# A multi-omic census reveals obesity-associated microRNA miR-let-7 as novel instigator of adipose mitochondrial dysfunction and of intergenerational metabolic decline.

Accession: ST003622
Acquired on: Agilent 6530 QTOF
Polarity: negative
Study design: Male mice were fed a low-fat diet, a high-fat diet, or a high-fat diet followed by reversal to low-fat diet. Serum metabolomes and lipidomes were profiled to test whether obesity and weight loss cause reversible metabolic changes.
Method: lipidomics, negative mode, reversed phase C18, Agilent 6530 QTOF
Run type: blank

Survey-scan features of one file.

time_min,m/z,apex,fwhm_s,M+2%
13.24,401.130,1.2e3,14,-
13.24,512.353,1.2e3,85,-
13.24,212.101,1.2e3,3,-
13.24,896.986,1.1e3,3,-
13.24,217.162,9.6e2,4,-
13.24,499.169,9.1e2,9,-
13.25,1101.002,1.3e3,76,-
13.25,482.153,9.7e2,15,-
13.26,529.031,1.7e3,3,-
13.26,179.064,1.3e3,5,-
13.26,520.911,1.3e3,9,-
13.26,895.019,1.2e3,5,-
13.26,726.982,1.1e3,9,-
13.26,480.979,1.0e3,5,-
13.26,404.996,9.9e2,8,-
13.26,457.180,9.2e2,3,-
13.26,990.996,9.2e2,17,-
13.26,786.012,9.1e2,10,-
13.27,102.937,1.1e3,5,-
13.27,421.165,1.1e3,10,-
13.27,633.308,9.4e2,4,-
13.27,478.989,1.2e3,12,-
13.27,1176.979,1.1e3,24,-
13.27,1012.982,9.7e2,4,-
13.27,1029.014,9.4e2,3,-
13.28,930.987,1.4e3,100,-
13.28,327.113,1.1e3,14,-
13.29,560.994,1.3e3,74,-
13.29,353.208,1.3e3,4,-
13.29,374.994,1.2e3,3,-
13.29,676.992,1.2e3,3,-
13.29,198.042,1.1e3,5,-
13.29,1045.005,1.0e3,3,-
13.29,465.994,9.3e2,8,-
13.29,1038.013,9.1e2,6,-
13.30,373.203,1.4e3,66,-
13.30,176.991,1.1e3,11,-
13.31,179.060,1.3e3,9,-
13.31,255.013,1.3e3,13,-
13.31,370.011,1.2e3,8,-
13.31,423.124,1.2e3,14,-
13.31,1003.025,1.1e3,9,-
13.31,381.228,9.5e2,6,-
13.32,226.983,1.5e3,34,-
13.32,322.993,1.1e3,12,-
13.32,385.178,1.1e3,4,-
13.32,274.965,1.1e3,18,-
13.32,348.968,9.0e2,9,-
13.33,239.003,1.3e3,4,-
13.33,102.935,1.3e3,6,-
13.33,363.136,1.1e3,10,-
13.33,284.269,1.0e3,25,-
13.33,1062.013,1.0e3,18,-
13.33,327.115,9.5e2,7,-
13.34,271.090,1.6e3,4,-
13.34,958.976,1.5e3,64,-
13.34,486.990,1.2e3,20,-
13.34,270.090,1.2e3,4,-
13.34,489.301,1.0e3,9,-
13.35,446.204,1.6e3,74,-
13.35,311.165,1.4e3,4,-
13.35,881.033,1.3e3,22,-
13.35,1029.019,1.2e3,21,-
13.35,676.983,1.0e3,2,-
13.35,181.070,1.0e3,3,-
13.35,294.184,9.3e2,3,-
13.36,422.132,1.7e3,5,-
13.36,456.998,1.6e3,27,-
13.36,337.235,1.2e3,10,-
13.36,547.019,1.2e3,72,-
13.36,482.154,9.0e2,6,-
13.37,319.232,1.8e3,156,-
13.37,1125.054,1.4e3,4,-
13.37,198.047,1.3e3,7,-
13.37,138.024,1.1e3,13,-
13.37,456.027,1.1e3,11,-
13.37,359.189,1.1e3,14,-
13.37,1060.994,9.2e2,12,-
13.37,702.029,1.2e3,42,-
13.37,239.002,1.1e3,5,-
13.37,644.977,1.1e3,16,-
13.38,464.143,1.5e3,5,-
13.38,146.971,1.2e3,40,-
13.38,374.999,1.2e3,24,-
13.38,217.162,1.1e3,7,-
13.39,144.993,1.2e3,8,-
13.39,381.166,1.0e3,8,-
13.39,478.995,9.8e2,10,-
13.39,219.010,9.2e2,2,-
13.40,487.306,1.6e3,46,-
13.40,234.979,1.3e3,10,-
13.40,221.009,1.3e3,4,-
13.40,241.098,1.2e3,6,-
13.40,486.987,1.2e3,11,-
13.40,711.019,1.1e3,26,-
13.40,527.995,1.1e3,9,-
13.40,294.181,1.1e3,5,-
13.40,261.136,1.0e3,6,-
13.40,233.157,1.0e3,4,-
13.40,650.016,9.6e2,31,-
13.40,825.006,9.3e2,3,-
13.41,134.048,1.7e3,106,-
13.41,337.232,1.2e3,11,-
13.41,1003.025,1.1e3,6,-
13.41,666.960,1.1e3,29,-
13.41,498.022,9.8e2,17,-
13.41,909.010,9.5e2,16,-
13.42,480.976,1.2e3,5,-
13.42,353.210,1.1e3,19,-
13.42,363.138,9.8e2,6,-
13.42,633.302,9.7e2,5,-
13.42,400.149,1.1e3,19,-
13.42,774.006,1.0e3,10,-
13.42,1021.002,9.2e2,6,-
13.43,538.025,1.3e3,18,-
13.43,896.997,1.1e3,21,-
13.43,376.101,9.3e2,13,-
13.44,384.177,1.2e3,12,-
13.44,363.989,1.1e3,33,-
13.44,170.011,1.1e3,4,-
13.44,800.020,1.1e3,50,-
13.44,1094.978,9.8e2,6,-
13.44,758.994,9.2e2,8,-
13.45,775.018,1.5e3,7,-
13.45,203.104,1.4e3,15,-
13.45,609.997,1.4e3,90,-
13.45,327.111,1.2e3,4,-
13.45,181.068,1.1e3,4,-
13.45,363.252,9.2e2,4,-
13.46,656.887,1.5e3,79,-
13.46,928.833,1.1e3,18,-
13.46,394.983,1.1e3,3,-
13.46,814.993,1.3e3,5,-
13.46,859.013,1.2e3,45,-
13.46,857.012,1.2e3,7,-
13.46,939.009,1.1e3,5,-
13.46,423.115,1.0e3,3,-
13.46,979.003,9.9e2,6,-
13.46,480.986,9.7e2,4,-
13.46,964.024,9.5e2,3,-
13.47,676.987,1.1e3,12,-
13.47,385.005,1.0e3,6,-
13.47,1183.011,1.0e3,17,-
13.47,875.010,1.0e3,27,-
13.48,384.936,1.3e3,14,-
13.48,334.016,9.3e2,8,-
13.49,584.953,1.0e3,35,-
13.49,1201.025,9.5e2,15,-
13.49,480.981,9.5e2,2,-
13.49,1059.022,9.2e2,3,-
13.49,216.938,9.2e2,9,-
13.50,531.016,1.4e3,8,-
13.50,1015.002,1.1e3,26,-
13.50,430.973,9.6e2,15,-
13.51,718.019,1.7e3,50,-
13.51,221.005,1.5e3,22,-
13.51,457.005,1.1e3,4,-
13.51,200.973,1.1e3,4,-
13.51,890.983,1.0e3,30,-
13.51,514.325,1.0e3,11,-
13.51,594.988,9.4e2,10,-
13.51,821.008,9.0e2,13,-
13.51,139.010,1.5e3,23,-
13.51,198.045,1.3e3,8,-
13.51,423.129,1.3e3,3,-
13.51,930.995,1.1e3,3,-
13.51,933.003,1.1e3,36,-
13.52,745.034,1.5e3,5,-
13.52,650.994,1.5e3,28,-
13.52,289.023,1.5e3,4,-
13.52,155.028,1.3e3,3,-
13.52,383.017,1.0e3,4,-
13.53,179.064,1.0e3,5,-
13.53,1031.006,9.3e2,22,-
13.54,422.131,1.5e3,14,-
13.54,793.008,1.2e3,13,-
13.54,445.990,1.2e3,32,-
13.54,179.060,1.2e3,5,-
13.54,299.147,1.1e3,3,-
13.54,157.087,9.6e2,5,-
13.55,238.999,1.5e3,8,-
13.55,142.120,1.2e3,18,-
13.55,827.023,1.1e3,18,-
13.55,374.031,1.0e3,5,-
13.56,241.096,1.6e3,8,-
13.56,171.101,1.4e3,8,-
13.56,269.242,1.1e3,9,-
13.56,624.975,9.8e2,30,-
13.56,825.014,9.6e2,17,-
13.56,1079.012,1.1e3,34,-
13.56,284.269,1.1e3,52,-
13.56,881.022,1.1e3,5,-
13.56,875.011,1.1e3,8,-
13.56,401.131,9.9e2,18,-
13.56,322.990,9.8e2,2,-
13.56,1062.005,9.2e2,4,-
13.57,636.021,1.6e3,3,-
13.57,382.135,1.4e3,19,-
13.57,568.995,1.3e3,35,-
13.57,203.105,1.1e3,4,-
13.57,261.136,1.1e3,10,-
13.57,373.205,1.0e3,4,-
13.57,1062.018,9.4e2,11,-
13.57,94.985,9.2e2,7,-
13.58,1040.024,1.1e3,11,-
13.58,483.134,9.3e2,10,-
13.59,325.186,1.5e3,51,-
13.59,303.005,1.4e3,6,-
13.59,457.005,1.2e3,4,-
13.59,465.015,1.2e3,16,-
13.59,181.074,1.1e3,3,-
13.59,1648.986,1.1e3,64,-
13.59,941.011,9.6e2,7,-
13.60,356.968,1.7e3,66,-
13.60,482.152,9.3e2,4,-
13.61,144.995,1.2e3,23,-
13.61,404.993,1.0e3,21,-
13.61,234.976,1.0e3,5,-
13.61,270.093,1.4e3,11,-
13.61,375.184,1.2e3,4,-
13.61,394.980,9.8e2,8,-
13.62,997.012,1.5e3,87,-
13.62,102.935,1.1e3,17,-
13.62,1021.008,1.0e3,17,-
13.62,565.321,1.0e3,16,-
13.62,385.000,9.1e2,3,-
13.63,775.008,1.5e3,35,-
13.63,327.115,1.2e3,8,-
13.63,963.036,1.0e3,4,-
13.64,486.987,1.1e3,6,-
13.64,1161.014,9.8e2,8,-
13.64,580.025,9.6e2,14,-
13.65,613.018,1.6e3,6,-
13.65,151.001,1.6e3,21,-
13.65,325.189,1.3e3,3,-
13.65,101.043,9.4e2,4,-
13.66,195.087,1.3e3,8,-
13.66,1080.985,1.2e3,125,-
13.66,170.010,1.2e3,42,-
13.66,261.142,1.0e3,5,-
13.66,234.979,9.7e2,4,-
13.66,483.131,9.5e2,6,-
13.66,514.325,9.2e2,2,-
13.66,274.967,9.0e2,5,-
13.66,921.029,1.7e3,70,-
13.66,538.028,1.2e3,20,-
13.66,102.939,1.1e3,6,-
13.67,422.994,1.5e3,18,-
13.67,359.187,1.3e3,46,-
13.67,334.016,1.1e3,10,-
13.67,1012.983,1.0e3,3,-
13.67,171.138,1.0e3,18,-
13.67,882.020,9.8e2,29,-
13.68,212.100,1.3e3,2,-
13.68,384.938,1.1e3,14,-
13.68,400.144,1.0e3,6,-
13.68,489.295,9.2e2,3,-
13.69,527.995,1.5e3,34,-
13.69,289.033,1.4e3,5,-
13.69,198.047,1.4e3,8,-
13.69,181.070,1.2e3,3,-
13.69,286.186,1.2e3,33,-
13.69,624.976,1.0e3,9,-
13.69,157.085,9.9e2,10,-
13.69,1340.980,9.9e2,4,-
13.69,255.015,9.8e2,7,-
13.69,421.159,9.6e2,6,-
13.69,94.986,9.5e2,7,-
13.69,676.991,9.3e2,9,-
13.69,233.155,9.2e2,10,-
13.69,384.933,9.1e2,11,-
13.70,486.995,1.2e3,5,-
13.70,478.990,1.1e3,14,-
13.70,644.977,1.1e3,15,-
13.70,498.025,9.1e2,8,-
13.71,226.982,1.6e3,12,-
13.71,1014.995,1.0e3,8,-
13.71,758.038,9.3e2,4,-
13.71,169.063,1.4e3,18,-
13.71,179.064,1.2e3,10,-
13.71,363.251,1.2e3,27,-
13.71,353.206,1.0e3,4,-
13.71,1045.006,9.6e2,4,-
13.71,189.090,9.6e2,9,-
13.71,1141.005,9.1e2,6,-
13.72,171.100,1.4e3,8,-
13.72,292.204,1.0e3,3,-
13.72,199.057,9.4e2,5,-
13.72,850.997,9.4e2,6,-
13.73,449.021,1.4e3,30,-
13.73,303.002,1.4e3,27,-
13.73,241.098,1.4e3,10,-
13.73,239.002,1.3e3,4,-
13.73,875.019,1.0e3,19,-
13.73,657.017,9.0e2,6,-
13.74,800.021,1.3e3,29,-
13.74,363.138,1.1e3,15,-
13.74,825.002,1.0e3,3,-
13.75,289.019,1.5e3,4,-
13.75,769.013,1.4e3,4,-
13.75,181.066,1.0e3,3,-
13.75,233.032,1.7e3,16,-
13.75,799.037,1.6e3,34,-
13.75,909.016,9.4e2,10,-
13.75,383.015,9.3e2,18,-
13.75,1054.992,9.2e2,4,-
13.76,777.015,1.4e3,18,-
13.76,547.018,1.2e3,15,-
13.76,827.019,1.1e3,13,-
13.77,382.135,1.5e3,26,-
13.77,627.207,1.1e3,6,-
13.77,774.004,1.0e3,15,-
13.77,468.307,9.1e2,10,-
13.78,139.010,1.3e3,29,-
13.78,410.315,1.2e3,31,-
13.78,939.010,1.1e3,6,-
13.78,445.993,1.1e3,7,-
13.78,666.959,9.7e2,6,-
13.78,748.961,9.7e2,15,-
13.79,423.125,1.3e3,25,-
13.79,851.009,1.2e3,12,-
13.79,456.025,1.1e3,15,-
13.79,711.015,1.0e3,6,-
13.80,465.016,1.4e3,9,-
13.80,947.020,1.3e3,7,-
13.80,198.049,1.3e3,5,-
13.80,353.211,1.1e3,5,-
13.80,744.032,9.3e2,2,-
13.80,370.012,1.4e3,5,-
13.80,520.911,1.3e3,4,-
13.80,793.018,1.2e3,16,-
13.80,292.032,9.8e2,8,-
13.81,464.137,1.5e3,47,-
13.81,142.117,1.3e3,3,-
13.81,374.030,1.1e3,12,-
13.81,334.017,9.6e2,4,-
13.81,142.151,9.4e2,3,-
13.81,991.022,9.1e2,7,-
13.82,620.028,1.5e3,113,-
13.82,297.246,1.1e3,16,-
13.82,538.029,1.1e3,6,-
13.82,96.972,1.0e3,26,-
13.83,226.986,1.5e3,5,-
13.83,319.234,1.5e3,3,-
13.84,286.188,1.1e3,7,-
13.84,435.167,1.1e3,8,-
13.84,200.975,1.0e3,11,-
13.84,294.965,9.4e2,4,-
13.85,226.981,1.5e3,8,-
13.85,851.002,1.4e3,2,-
13.85,270.096,1.2e3,5,-
13.85,101.043,1.0e3,3,-
13.85,856.998,1.3e3,5,-
13.85,179.063,1.3e3,14,-
13.85,404.996,1.1e3,11,-
13.85,376.099,1.0e3,17,-
13.86,309.180,1.3e3,8,-
13.86,897.002,1.3e3,10,-
13.86,327.115,1.1e3,28,-
13.86,322.990,9.6e2,3,-
13.86,1113.008,9.3e2,21,-
13.87,203.105,1.0e3,21,-
13.88,181.071,1.5e3,5,-
13.88,486.992,1.3e3,13,-
13.88,198.043,1.3e3,14,-
13.88,102.935,1.3e3,11,-
13.88,644.974,1.1e3,19,-
13.88,1176.977,9.8e2,14,-
13.89,775.012,1.6e3,28,-
13.89,286.187,1.1e3,5,-
13.89,676.981,1.1e3,6,-
13.89,400.148,1.1e3,17,-
13.89,467.007,9.0e2,5,-
13.90,171.102,1.5e3,36,-
13.90,449.015,1.3e3,6,-
13.90,146.972,1.2e3,7,-
13.90,116.931,1.0e3,23,-
13.90,732.020,9.5e2,41,-
13.91,743.016,1.1e3,16,-
13.91,840.999,9.9e2,10,-
13.92,1201.028,1.2e3,28,-
13.92,1038.030,1.0e3,9,-
13.92,666.956,9.6e2,7,-
13.92,261.139,9.4e2,8,-
13.93,212.099,1.1e3,10,-
13.93,1102.997,1.0e3,19,-
13.93,840.032,9.1e2,18,-
13.94,445.991,1.4e3,24,-
13.94,393.166,1.1e3,3,-
13.94,299.145,1.0e3,2,-
13.94,157.084,9.9e2,10,-
13.95,456.998,1.5e3,11,-
13.95,523.330,1.2e3,56,-
13.95,1012.996,1.1e3,5,-
13.95,195.993,1.0e3,3,-
13.95,856.004,9.8e2,58,-
13.95,370.017,1.3e3,16,-
13.95,374.995,1.1e3,8,-
13.95,203.102,1.1e3,7,-
13.96,373.203,1.2e3,24,-
